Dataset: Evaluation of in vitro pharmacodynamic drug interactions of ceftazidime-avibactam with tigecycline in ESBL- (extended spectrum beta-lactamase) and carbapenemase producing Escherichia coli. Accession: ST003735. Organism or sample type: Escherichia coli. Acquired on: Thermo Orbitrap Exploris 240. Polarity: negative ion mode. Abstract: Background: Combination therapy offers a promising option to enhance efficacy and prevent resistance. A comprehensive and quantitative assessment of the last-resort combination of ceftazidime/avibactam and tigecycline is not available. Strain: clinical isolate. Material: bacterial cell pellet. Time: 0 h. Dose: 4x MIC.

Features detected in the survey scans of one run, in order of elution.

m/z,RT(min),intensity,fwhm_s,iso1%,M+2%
254.9369,7.22,4.0e5,9,8,41
249.9201,7.22,2.6e5,9,6,40
247.9231,7.22,2.5e5,9,-,-
242.9666,7.22,1.4e5,15,-,-
171.8344,7.23,3.8e5,5,-,-
118.0696,7.23,1.4e5,12,-,-
112.9858,7.23,9.5e4,124,-,-
146.9662,7.24,9.9e5,6,-,-
195.8554,7.24,6.8e5,15,-,-
132.8680,7.24,6.0e5,12,-,-
173.8314,7.24,4.3e5,11,-,-
235.9739,7.24,3.9e5,17,-,-
202.0265,7.24,3.5e5,20,18,-
61.0182,7.25,2.2e6,10,-,-
197.8524,7.25,8.0e5,15,8,28
137.1047,7.25,5.4e5,38,-,-
234.9760,7.25,2.2e5,18,-,-
283.0287,7.25,1.2e5,17,-,-
244.9655,7.25,1.0e5,14,-,-
217.0032,7.26,1.7e6,18,6,1
171.0665,7.26,4.8e5,14,-,-
240.9698,7.26,2.3e5,16,9,-
173.8314,7.28,6.8e5,3,-,-
247.9439,7.28,2.4e5,6,-,-
229.0831,7.28,1.8e5,6,-,-
242.9271,7.28,1.5e5,6,-,-
367.8929,7.28,1.5e5,4,-,-
514.6734,7.28,1.1e5,12,-,-
244.9242,7.28,9.9e4,8,-,-
170.8296,7.28,9.4e4,7,-,-
132.8680,7.29,9.1e5,3,-,-
73.0296,7.29,4.1e5,34,-,-
187.8612,7.29,2.0e5,6,-,-
261.8925,7.29,1.5e5,6,-,-
365.8959,7.29,1.5e5,3,-,-
249.9410,7.29,1.4e5,9,-,-
263.8895,7.29,1.3e5,6,-,-
297.8692,7.29,1.0e5,5,-,-
164.8363,7.30,1.0e6,11,-,-
153.8688,7.30,7.8e5,4,-,-
155.8658,7.30,4.8e5,4,-,-
201.8022,7.30,3.3e5,3,-,-
134.8663,7.30,2.5e5,22,-,-
193.8157,7.30,2.2e5,4,-,-
189.8583,7.30,1.3e5,6,-,-
134.8948,7.31,1.3e6,8,-,-
134.8650,7.31,4.4e5,19,-,-
190.8595,7.31,1.9e5,4,-,-
136.8634,7.31,1.8e5,24,-,-
178.8233,7.31,1.6e5,5,-,-
192.8564,7.31,1.5e5,4,-,-
176.8263,7.32,1.4e6,7,-,-
171.8341,7.32,1.3e6,3,3,82
164.8373,7.32,8.1e5,4,-,-
92.9281,7.32,4.1e5,3,-,-
175.8285,7.32,3.0e5,6,-,-
329.1529,7.32,3.0e5,4,-,-
185.9276,7.32,1.8e5,2,-,-
135.8950,7.32,1.6e5,17,-,-
174.8272,7.33,1.2e6,6,-,-
257.8194,7.33,1.2e6,6,-,-
255.8223,7.33,1.0e6,5,-,-
132.8680,7.33,8.5e5,4,-,-
189.8616,7.33,3.0e5,3,-,-
212.9958,7.33,1.6e5,6,-,-
191.8587,7.33,1.5e5,3,-,-
265.0377,7.33,1.3e5,4,-,-
221.8425,7.33,1.1e5,3,-,-
167.8346,7.34,1.5e6,28,6,12
166.8352,7.34,9.9e5,12,19,53
166.8367,7.34,6.4e5,13,-,-
161.8425,7.34,5.0e5,29,-,-
259.8163,7.34,3.7e5,4,-,-
136.8919,7.34,3.5e5,33,-,-
186.9249,7.34,3.4e5,5,-,-
194.9060,7.34,2.5e5,8,-,-
219.8455,7.34,1.4e5,6,-,-
207.9789,7.34,9.7e4,4,-,-
61.0182,7.35,1.9e6,3,3,-
159.9057,7.35,1.4e6,6,9,10
179.9558,7.35,2.0e5,7,17,54
214.9929,7.35,1.2e5,5,-,-
206.9747,7.35,1.2e5,5,-,-
203.1039,7.35,9.3e4,4,-,-
136.8634,7.38,1.7e5,9,-,-
92.9281,7.39,8.5e5,4,-,-
155.9142,7.40,1.1e5,2,-,-
134.8838,7.41,2.5e5,11,-,-
129.8931,7.42,5.1e5,10,-,-
276.9317,7.45,6.1e5,15,-,-
152.9368,7.45,3.7e5,41,-,-
154.9339,7.45,2.9e5,31,-,-
209.9344,7.45,2.4e5,24,-,-
146.8670,7.45,2.0e5,19,-,-
232.9248,7.46,4.7e5,17,-,-
288.9091,7.46,2.3e5,20,-,-
96.9222,7.46,1.7e5,14,-,-
206.0494,7.46,1.7e5,6,-,-
275.9354,7.46,1.4e5,14,-,-
330.9192,7.47,1.2e6,16,-,-
168.9143,7.47,1.9e5,40,-,-
312.9086,7.48,1.0e6,17,24,42
311.9122,7.48,2.8e5,16,-,-
241.0015,7.48,1.5e5,14,-,-
440.9926,7.48,9.6e4,21,-,-
89.0245,7.49,9.2e5,12,-,-
286.9121,7.49,4.7e5,23,-,-
154.9476,7.49,2.0e5,14,-,-
328.1688,7.49,1.1e5,13,-,-
236.9282,7.49,9.1e4,14,-,-
276.9781,7.50,1.0e6,14,-,-
252.9418,7.50,6.4e5,16,-,-
332.9163,7.50,5.2e5,16,18,-
300.9682,7.50,3.9e5,18,-,-
331.9192,7.50,3.0e5,15,-,-
275.9817,7.50,2.3e5,14,-,-
336.8988,7.50,2.2e5,17,-,-
257.9249,7.50,2.0e5,15,-,-
222.9909,7.50,1.6e5,14,-,-
265.0378,7.50,1.4e5,9,-,-
136.8634,7.50,1.3e5,5,-,-
253.9418,7.50,1.2e5,13,-,-
299.9718,7.50,1.0e5,15,-,-
404.9424,7.50,9.8e4,14,-,-
434.8931,7.50,9.7e4,13,-,-
198.9545,7.51,1.8e6,14,-,-
92.9281,7.51,1.6e6,14,-,-
293.1760,7.51,1.1e6,14,18,-
94.9252,7.51,1.0e6,14,-,-
172.9581,7.51,7.3e5,14,-,-
197.9582,7.51,5.6e5,12,-,-
159.8454,7.51,4.3e5,28,-,-
254.9388,7.51,2.8e5,14,-,-
252.9788,7.51,2.6e5,14,-,-
315.9565,7.51,2.0e5,8,-,-
284.0040,7.51,2.0e5,11,-,-
251.9454,7.51,1.7e5,15,-,-
259.9209,7.51,1.2e5,15,-,-
273.9896,7.51,1.2e5,11,-,-
277.9315,7.51,1.2e5,14,-,-
217.0300,7.51,1.1e5,12,-,-
308.9378,7.51,1.1e5,6,-,-
243.0276,7.51,9.2e4,9,-,-
306.0767,7.51,8.8e4,13,-,-
258.9212,7.52,7.4e5,15,-,-
173.8314,7.52,4.2e5,4,-,-
278.9751,7.52,4.0e5,14,-,-
220.9712,7.52,3.2e5,14,-,-
329.9229,7.52,3.1e5,15,-,-
173.0044,7.52,2.7e5,11,-,-
244.0455,7.52,2.4e5,6,-,-
380.9059,7.52,1.8e5,14,27,-
277.9780,7.52,1.8e5,13,-,-
166.9840,7.52,1.3e5,20,-,-
321.9510,7.52,1.2e5,5,-,-
318.9520,7.52,1.2e5,5,-,-
197.0569,7.52,1.2e5,5,-,-
216.9651,7.52,1.1e5,13,-,-
308.0713,7.52,1.1e5,6,-,-
368.0385,7.52,9.3e4,8,-,-
60.0173,7.53,1.7e6,2,-,-
180.0668,7.53,1.5e6,6,11,-
314.9579,7.53,1.1e6,6,-,-
222.0636,7.53,9.3e5,6,-,-
280.0097,7.53,9.1e5,11,14,78
316.9550,7.53,7.3e5,6,-,-
250.9817,7.53,6.5e5,15,-,-
185.0836,7.53,5.9e5,6,-,-
260.0194,7.53,3.8e5,6,-,-
215.0330,7.53,3.6e5,13,-,-
224.0607,7.53,3.1e5,7,-,-
313.9601,7.53,2.5e5,8,-,-
241.0307,7.53,2.2e5,8,-,-
231.0720,7.53,1.9e5,8,-,-
431.1274,7.53,1.9e5,6,-,-
169.0604,7.53,1.8e5,7,-,-
196.9945,7.53,1.7e5,14,-,-
222.9682,7.53,1.6e5,14,-,-
203.1039,7.53,1.6e5,6,-,-
262.0167,7.53,1.4e5,6,-,-
300.0409,7.53,1.4e5,6,-,-
200.9514,7.53,1.3e5,14,-,-
319.0080,7.53,1.2e5,14,-,-
433.1244,7.53,1.1e5,6,-,-
154.0607,7.53,1.1e5,7,-,-
302.9281,7.53,1.0e5,13,34,-
280.9381,7.53,9.5e4,16,-,-
321.0050,7.53,9.0e4,8,-,-
133.0522,7.54,9.8e5,4,-,-
234.9312,7.54,2.8e5,15,-,-
319.9541,7.54,1.4e5,4,-,-
175.0014,7.54,1.2e5,8,-,-
268.9016,7.54,1.1e5,15,-,-
72.9432,7.54,1.0e5,14,-,-
236.1056,7.54,9.9e4,16,-,-
323.9486,7.54,9.7e4,6,-,-
276.0570,7.54,9.2e4,7,-,-
331.1500,7.54,9.2e4,12,-,-
229.0832,7.55,1.1e6,6,9,-
70.9462,7.55,1.4e5,13,-,-
356.9157,7.55,1.2e5,13,39,-
131.0352,7.55,1.0e5,9,-,-
199.0458,7.56,2.3e5,9,-,-
185.0570,7.56,1.8e5,6,-,-
164.8364,7.57,5.9e5,9,-,-
199.9541,7.57,1.9e5,14,-,-
174.9644,7.57,1.7e5,19,-,-
60.0173,7.59,1.5e6,3,-,-
145.0508,7.59,1.1e5,11,-,-
173.9577,7.61,9.8e4,14,-,-
144.8699,7.62,1.9e5,19,-,-
89.0245,7.64,1.2e6,11,-,-
210.9318,7.64,1.1e6,19,-,-
156.0435,7.64,8.8e5,2,-,-
224.0405,7.64,3.9e5,4,-,-
223.0441,7.64,1.0e5,4,-,-
119.9471,7.64,8.9e4,7,-,-
302.0178,7.65,1.0e5,4,-,-
178.9785,7.66,1.4e5,30,-,-
249.1265,7.66,9.9e4,4,-,-
156.0435,7.67,1.5e6,4,4,37
166.8352,7.67,8.6e5,16,-,-
132.8680,7.67,6.9e5,14,-,-
173.8314,7.67,4.9e5,10,13,-
201.8022,7.67,1.8e5,14,-,-
136.8634,7.67,1.7e5,14,-,-
189.8611,7.67,9.6e4,4,-,-
134.8948,7.68,1.1e6,11,-,-
255.8223,7.68,9.5e5,8,-,-
259.8163,7.68,3.5e5,7,-,-
158.8470,7.68,2.6e5,11,-,-
180.0879,7.68,1.8e5,5,-,-
217.0199,7.68,1.4e5,15,-,-
235.9738,7.68,1.3e5,12,-,-
181.9530,7.68,1.2e5,10,-,-
261.8925,7.68,9.8e4,6,-,-
60.0173,7.69,2.3e6,2,-,-
164.8398,7.69,2.2e6,8,-,-
164.8363,7.69,1.0e6,6,-,-
257.8194,7.69,9.5e5,8,-,-
186.9249,7.69,5.1e5,7,-,-
203.0233,7.69,2.2e5,12,10,-
202.0265,7.69,1.8e5,12,19,12
206.9747,7.69,1.7e5,8,-,-
219.8455,7.69,1.5e5,8,-,-
159.9057,7.70,1.7e6,9,-,-
156.9121,7.70,1.1e6,10,6,3
211.9468,7.70,8.2e5,6,-,-
217.0032,7.70,7.7e5,12,7,-
210.9500,7.70,7.5e5,6,16,-
185.9280,7.70,4.8e5,4,13,-
168.8325,7.70,3.7e5,7,-,-
156.9911,7.70,3.0e5,10,-,-
121.0297,7.70,9.4e4,16,-,-
141.0171,7.71,1.0e6,11,5,-
176.9812,7.71,2.8e5,45,-,-
194.9060,7.71,2.5e5,11,-,-
221.8426,7.71,1.2e5,8,-,-
189.8616,7.71,1.2e5,6,-,-
202.0292,7.71,9.6e4,12,-,-
60.0173,7.73,2.2e6,3,-,-
158.9092,7.73,7.1e5,11,-,-
500.6578,7.73,1.8e5,14,53,-
161.9030,7.73,1.4e5,10,-,-
160.9062,7.73,1.3e5,10,-,-
179.9558,7.74,3.1e5,9,14,-
182.9329,7.74,2.3e5,5,-,-
170.8362,7.74,1.9e5,4,-,-
174.8397,7.74,9.0e4,11,-,-
60.0174,7.75,2.2e6,3,-,-
133.0522,7.75,9.5e4,8,-,-
172.8426,7.77,9.1e4,13,-,-
132.8865,7.78,1.2e6,17,-,-
336.8988,7.78,1.3e5,8,18,13
275.9818,7.78,1.0e5,7,-,-
313.9086,7.79,1.3e5,8,-,-
170.9114,7.79,1.2e5,18,-,-
133.0522,7.82,2.8e5,4,-,-
116.0355,7.82,1.8e5,3,-,-
60.0173,7.84,1.9e6,7,-,-
164.8368,7.86,4.2e5,3,-,-
121.0329,7.87,1.0e5,8,-,-
135.0314,7.87,8.9e4,16,-,-
145.0508,7.88,2.8e5,10,-,-
112.9858,7.88,2.5e5,16,-,-
159.0665,7.88,1.5e5,10,9,-
99.0089,7.88,1.3e5,8,-,-
70.9462,7.88,1.3e5,12,-,-
73.0296,7.89,6.6e5,11,3,-
164.8397,7.89,5.3e5,3,-,-
131.0351,7.89,3.2e5,9,7,-
173.0821,7.89,2.7e5,10,-,-
75.0088,7.90,5.0e5,19,-,-
133.0522,7.90,3.9e5,6,-,-
116.0355,7.90,3.3e5,10,8,10
187.0978,7.90,3.1e5,11,12,-
105.0195,7.90,1.4e5,9,-,-
72.9432,7.90,9.3e4,10,-,-
112.9994,7.91,1.0e5,11,-,-
201.1134,7.91,9.7e4,10,-,-
198.9545,7.92,8.8e5,14,-,-
258.9212,7.92,4.1e5,13,-,-
197.9582,7.92,2.0e5,14,-,-
98.0249,7.92,1.2e5,22,-,-
102.0198,7.92,1.0e5,9,-,-
88.0041,7.93,2.0e5,12,-,-
147.0680,7.93,9.8e4,11,-,-
275.9354,7.93,9.7e4,13,-,-
60.0173,7.94,1.3e6,3,-,-
132.8680,7.94,4.5e5,2,-,-
276.9317,7.94,3.5e5,13,-,-
329.9229,7.94,1.9e5,7,-,-
151.0263,7.94,1.1e5,11,-,-
330.9192,7.95,6.9e5,14,26,45
312.9085,7.95,5.4e5,7,-,-
314.9056,7.95,2.4e5,7,17,-
311.9123,7.95,1.3e5,9,-,-
257.9249,7.95,9.7e4,15,-,-
89.0245,7.96,1.3e6,16,4,-
210.9318,7.96,5.1e5,6,-,-
176.8262,7.96,3.1e5,3,-,-
250.9817,7.96,2.1e5,6,-,-
300.9681,7.96,1.6e5,6,-,-
129.0559,7.96,1.4e5,37,-,-
208.9348,7.97,1.2e6,6,-,-
141.0171,7.97,1.0e6,3,-,-
159.8454,7.97,2.1e5,7,-,-
288.9091,7.97,1.3e5,6,-,-
173.0044,7.97,1.1e5,4,-,-
142.0511,7.97,1.1e5,18,-,-
164.8363,7.98,1.1e6,7,-,-
179.9558,7.98,2.5e5,4,10,43
187.0726,7.98,1.9e5,4,-,-
87.0089,7.98,1.8e5,36,-,-
135.8950,7.98,1.2e5,7,-,-
60.0173,7.99,2.3e6,4,2,-
162.8426,7.99,2.2e6,6,-,-
164.8398,7.99,1.7e6,6,-,-
159.9057,7.99,1.5e6,4,8,7
134.8948,7.99,1.1e6,6,-,-
89.0245,7.99,1.1e6,3,5,3
167.8346,7.99,9.2e5,6,-,-
166.8351,7.99,5.9e5,6,21,60
166.8366,7.99,4.7e5,5,-,-
136.8918,7.99,3.9e5,6,-,-
192.9588,7.99,2.5e5,10,-,-
269.2124,7.99,2.4e5,105,24,-
194.9060,7.99,2.1e5,5,-,-
206.9747,7.99,2.1e5,3,-,-
169.8340,7.99,1.3e5,4,-,-
169.8316,7.99,9.5e4,7,-,-
213.8799,7.99,9.4e4,4,-,-
90.0189,7.99,9.1e4,17,-,-
211.9467,8.00,1.8e6,3,-,-
210.9500,8.00,1.7e6,3,14,-
174.8291,8.00,1.6e6,4,-,-
174.8273,8.00,6.0e5,5,21,92
186.9249,8.00,5.9e5,3,-,-
108.9021,8.00,5.6e5,7,-,-
136.8634,8.00,1.9e5,6,-,-
119.9471,8.00,1.6e5,5,-,-
297.2437,8.00,1.4e5,42,-,-
195.8110,8.01,2.0e6,4,2,-
132.8680,8.01,7.1e5,4,-,-
170.0920,8.01,5.7e5,48,-,-
153.8688,8.01,4.3e5,3,-,-
110.8992,8.01,3.5e5,7,-,-
155.8659,8.01,3.4e5,4,-,-
201.8022,8.01,2.7e5,4,-,-
219.8455,8.01,2.5e5,3,-,-
174.8397,8.01,2.1e5,3,-,-
146.9662,8.01,1.6e5,2,-,-
256.8222,8.01,1.6e5,3,-,-
221.8426,8.01,1.3e5,4,-,-
193.8157,8.01,1.3e5,3,-,-
189.8583,8.01,1.3e5,2,-,-
258.8192,8.01,1.1e5,3,-,-
105.9896,8.01,1.1e5,5,-,-
187.0100,8.01,9.4e4,8,-,-
201.0257,8.02,1.8e6,9,-,-
83.0252,8.02,7.7e5,14,3,-
101.0245,8.02,1.3e5,68,-,-
123.9022,8.02,1.0e5,6,-,-
116.9726,8.03,2.2e5,9,-,-
196.9945,8.03,1.2e5,4,-,-
221.0309,8.04,4.7e5,2,-,-
102.0562,8.04,2.5e5,8,-,-
127.0015,8.04,2.2e5,6,-,-
179.0383,8.04,1.6e5,4,-,-
352.2135,8.04,1.4e5,3,-,-
240.9698,8.04,1.0e5,36,-,-
158.9951,8.05,3.0e5,2,-,-
430.8731,8.07,1.2e5,7,-,-
528.8499,8.07,9.7e4,7,-,-
232.9208,8.07,8.9e4,7,-,-
412.9577,8.08,1.7e5,14,-,-
230.9235,8.08,1.6e5,7,-,-
436.9463,8.08,1.5e5,10,-,-
412.8622,8.08,1.3e5,7,-,-
510.8389,8.08,9.0e4,8,-,-
